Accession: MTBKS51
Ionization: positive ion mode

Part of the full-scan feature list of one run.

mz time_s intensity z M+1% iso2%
544.459 1066 1.4e2 - - -
543.431 1066 1.3e2 - - -
585.475 1066 1.3e2 - - -
481.428 1066 1.3e2 - - -
217.102 1066 1.2e2 - - -
515.409 1066 1.2e2 - - -
657.541 1066 1.1e2 - - -
433.339 1066 1.1e2 - - -
439.385 1066 9.3e1 - - -
393.307 1066 7.8e1 - - -
460.365 1066 7.0e1 - - -
554.433 1066 6.3e1 - - -
511.381 1066 5.4e1 - - -
418.321 1066 5.4e1 - - -
800.618 1066 5.0e1 - - -
402.279 1066 4.9e1 - - -
685.171 1066 4.7e1 - - -
567.536 1067 1.4e2 - - -
581.558 1067 1.2e2 - - -
449.367 1067 1.1e2 - - -
483.441 1067 1.0e2 - - -
417.303 1067 7.5e1 - - -
426.392 1067 7.1e1 - - -
722.597 1067 6.9e1 - - -
405.309 1067 6.6e1 - - -
745.558 1067 5.8e1 - - -
907.217 1067 5.6e1 - - -
229.140 1067 5.2e1 - - -
428.404 1067 5.0e1 - - -
536.150 1067 4.7e1 - - -
981.242 1067 3.5e1 - - -
598.499 1067 1.3e2 - - -
499.385 1067 1.1e2 - - -
423.348 1067 1.1e2 - - -
434.353 1067 7.1e1 - - -
717.535 1067 6.9e1 - - -
633.586 1068 1.2e2 - - -
335.269 1068 1.2e2 - - -
625.614 1068 7.8e1 - - -
482.820 1068 4.3e1 - - -
746.536 1068 1.1e2 - - -
661.604 1069 1.0e2 - - -
484.815 1069 7.7e1 - - -
254.856 1069 9.7e1 - - -
165.986 1070 7.2e1 - - -
195.993 1070 7.0e1 - - -
199.983 1071 9.7e1 - - -
253.836 1071 5.6e1 - - -
163.992 1072 5.8e1 - - -
247.932 1072 4.5e1 - - -
130.009 1072 9.9e1 - - -
277.857 1073 1.1e2 - - -
121.960 1073 9.2e1 1 18 -
326.875 1073 6.9e1 - - -
301.884 1073 5.7e1 - - -
262.862 1073 4.3e1 - - -
330.869 1073 3.6e1 - - -
102.014 1073 5.6e1 - - -
406.773 1073 4.4e1 - - -
271.885 1074 6.9e1 - - -
111.520 1074 3.4e1 - - -
297.876 1074 1.3e2 - - -
139.989 1074 6.2e1 - - -
199.987 1074 5.8e1 - - -
105.963 1074 5.6e1 - - -
305.876 1074 5.4e1 - - -
512.810 1074 4.7e1 - - -
373.787 1074 3.4e1 - - -
153.951 1075 1.4e2 - - -
156.971 1075 9.8e1 - - -
110.520 1075 8.5e1 - - -
453.769 1075 7.6e1 - - -
138.993 1075 7.0e1 - - -
112.961 1075 6.8e1 - - -
146.979 1075 6.5e1 - - -
126.963 1075 6.3e1 - - -
288.887 1075 5.3e1 - - -
361.785 1075 4.5e1 - - -
304.884 1075 1.1e2 - - -
494.790 1075 6.6e1 - - -
416.777 1075 3.5e1 - - -
169.979 1076 1.1e2 - - -
275.882 1076 1.1e2 - - -
171.992 1076 1.0e2 - - -
155.991 1076 6.7e1 - - -
126.966 1076 5.6e1 - - -
296.865 1076 5.4e1 - - -
194.977 1076 3.8e1 - - -
263.865 1076 6.7e1 - - -
260.877 1076 6.3e1 - - -
262.865 1076 4.9e1 - - -
375.782 1076 4.3e1 - - -
176.969 1076 3.9e1 - - -
117.937 1076 3.5e1 - - -
147.969 1077 1.4e2 - - -
143.043 1077 4.3e1 - - -
291.860 1077 4.2e1 - - -
480.701 1077 7.2e1 - - -
263.861 1077 6.6e1 1 26 -
254.858 1077 6.5e1 - - -
109.021 1077 5.0e1 - - -
176.972 1077 4.8e1 - - -
301.879 1077 4.0e1 - - -
114.967 1078 1.2e2 - - -
180.990 1078 5.4e1 - - -
509.697 1078 3.9e1 - - -
525.703 1078 3.4e1 - - -
247.940 1078 7.7e1 - - -
404.792 1078 5.0e1 - - -
152.997 1078 5.0e1 - - -
481.707 1078 4.6e1 - - -
136.461 1078 3.8e1 - - -
256.886 1079 6.0e1 - - -
525.692 1079 3.4e1 - - -
259.886 1080 1.2e2 - - -
276.893 1080 7.4e1 - - -
305.890 1080 6.0e1 - - -
244.867 1080 4.8e1 - - -
105.961 1080 3.7e1 - - -
509.705 1080 5.6e1 1 25 34
270.884 1080 3.8e1 - - -
155.988 1081 6.3e1 - - -
285.888 1081 7.2e1 - - -
318.786 1082 7.9e1 - - -
247.938 1082 6.2e1 - - -
131.972 1082 4.3e1 - - -
318.789 1083 6.1e1 - - -
156.968 1084 5.0e1 - - -
126.966 1084 4.2e1 - - -
151.951 1087 5.1e1 - - -
145.928 1087 4.2e1 - - -
304.885 1089 3.7e1 - - -
158.001 1093 7.3e1 - - -
408.770 1093 3.4e1 - - -
263.862 1094 4.0e1 - - -
246.861 1095 1.2e2 - - -
408.772 1100 4.3e1 - - -
263.859 1101 3.8e1 - - -
111.022 1102 3.8e1 - - -
258.878 1103 6.3e1 - - -
111.968 1103 3.7e1 - - -
186.954 1106 4.9e1 - - -
145.930 1106 3.7e1 - - -
146.936 1112 4.6e1 - - -
145.933 1112 5.4e1 - - -
128.952 1114 5.1e1 - - -
158.002 1123 3.9e1 - - -
246.859 1125 3.6e1 - - -
142.959 1126 3.5e1 - - -
145.936 1131 7.6e1 - - -
130.968 1132 3.9e1 - - -
145.927 1134 4.8e1 - - -
130.965 1136 3.8e1 - - -
145.930 1147 5.3e1 - - -
130.967 1150 4.3e1 - - -
107.950 1152 3.8e1 - - -
128.947 1159 4.8e1 - - -
107.950 1160 4.2e1 - - -
145.930 1161 6.1e1 - - -
